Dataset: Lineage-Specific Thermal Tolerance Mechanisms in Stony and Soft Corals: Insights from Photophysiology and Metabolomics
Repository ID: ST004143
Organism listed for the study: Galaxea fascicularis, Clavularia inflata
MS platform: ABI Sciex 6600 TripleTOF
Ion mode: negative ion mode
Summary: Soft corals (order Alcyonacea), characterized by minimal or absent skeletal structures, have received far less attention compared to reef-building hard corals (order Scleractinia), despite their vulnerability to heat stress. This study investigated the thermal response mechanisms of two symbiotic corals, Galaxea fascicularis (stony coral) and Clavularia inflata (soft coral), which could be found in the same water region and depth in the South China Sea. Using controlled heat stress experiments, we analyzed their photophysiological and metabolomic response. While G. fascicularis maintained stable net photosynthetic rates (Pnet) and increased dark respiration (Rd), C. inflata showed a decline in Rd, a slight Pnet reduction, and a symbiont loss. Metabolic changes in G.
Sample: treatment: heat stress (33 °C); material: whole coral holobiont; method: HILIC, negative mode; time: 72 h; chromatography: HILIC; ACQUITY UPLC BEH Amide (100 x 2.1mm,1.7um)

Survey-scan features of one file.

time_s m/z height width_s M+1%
2 99.925 1.5e4 24 -
3 125.928 4.6e3 23 -
4 94.981 1.5e4 23 -
6 316.890 2.1e3 2 -
9 157.123 1.7e4 24 -
9 316.890 2.4e3 15 -
10 571.849 1.8e3 12 -
11 339.926 3.0e3 6 -
13 96.960 7.5e3 2 -
13 485.138 2.8e3 2 -
14 289.086 7.9e3 3 18
16 374.878 2.0e3 12 -
17 571.855 1.8e3 7 -
19 486.874 3.1e3 8 -
19 410.108 2.2e3 3 -
19 472.101 1.9e3 2 -
21 213.055 9.6e3 3 -
22 374.971 5.4e3 3 -
22 375.969 2.7e3 2 -
22 282.069 2.5e4 3 22
22 283.068 2.2e4 2 23
22 345.973 8.8e3 3 -
22 284.067 6.0e3 3 -
22 413.892 5.8e3 3 -
22 414.889 5.3e3 2 -
22 373.972 3.6e3 2 -
22 415.889 3.4e3 2 -
22 254.109 3.1e3 2 -
23 679.090 1.9e4 3 50
23 414.101 1.8e4 3 -
23 803.068 1.2e4 3 62
23 98.949 1.1e4 3 -
23 759.234 8.6e3 3 -
23 682.053 6.9e3 3 46
23 437.041 6.2e3 3 -
23 726.097 6.1e3 3 45
23 348.065 5.8e3 3 -
23 731.204 5.6e3 3 -
23 757.233 5.3e3 3 -
23 435.043 5.3e3 3 -
